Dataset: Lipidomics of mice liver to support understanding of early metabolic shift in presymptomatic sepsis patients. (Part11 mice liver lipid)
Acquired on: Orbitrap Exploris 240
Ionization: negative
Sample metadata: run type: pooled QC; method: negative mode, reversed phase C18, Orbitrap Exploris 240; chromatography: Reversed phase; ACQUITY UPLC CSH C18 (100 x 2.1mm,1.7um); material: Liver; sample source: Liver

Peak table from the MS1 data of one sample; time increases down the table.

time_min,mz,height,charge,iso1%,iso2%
12.07,780.554,5.9e5,1,51,-
12.07,1028.183,5.7e5,1,97,95
12.07,893.155,5.1e5,1,83,79
12.07,1100.088,2.2e5,1,97,-
12.07,1136.066,2.2e5,1,81,-
12.07,1091.063,1.9e5,-,-,-
12.08,1003.170,7.1e5,1,71,51
12.08,1024.178,1.6e5,-,-,-
12.09,1138.064,3.0e5,1,75,58
12.09,1102.087,2.8e5,-,-,-
12.09,1092.059,2.7e5,1,87,68
12.09,1090.060,1.6e5,-,-,-
12.09,1128.044,1.5e5,1,76,77
12.11,876.146,1.6e5,-,-,-
12.12,877.139,1.8e5,-,-,-
12.14,806.592,2.5e5,1,51,-
12.14,954.122,1.8e5,-,-,-
12.15,1051.187,1.6e5,1,97,107
12.17,953.122,2.0e5,-,-,-
12.21,1025.162,1.5e6,1,96,90
12.23,1229.205,1.5e5,-,-,-
12.24,1162.219,1.7e5,-,-,-
12.25,1115.212,2.0e5,-,-,-
12.26,1116.212,2.3e5,1,89,70
12.26,1230.206,1.6e5,-,-,-
12.27,1234.181,1.5e5,-,-,-
12.28,1231.190,2.4e5,1,108,87
12.28,1153.187,1.9e5,1,77,60
12.28,1163.216,1.8e5,1,67,-
12.28,1161.218,1.6e5,-,-,-
12.28,1151.188,1.4e5,1,91,-
12.49,1143.132,2.8e5,-,-,-
12.49,294.885,2.0e5,-,-,-
12.50,1039.229,1.1e6,1,46,22
12.51,1026.162,1.2e6,1,97,57
12.51,856.662,2.6e5,1,37,-
12.51,1085.214,2.5e5,1,99,85
12.51,1061.142,1.9e5,1,88,-
12.52,1007.236,5.3e5,-,-,-
12.52,1009.235,4.8e5,1,60,-
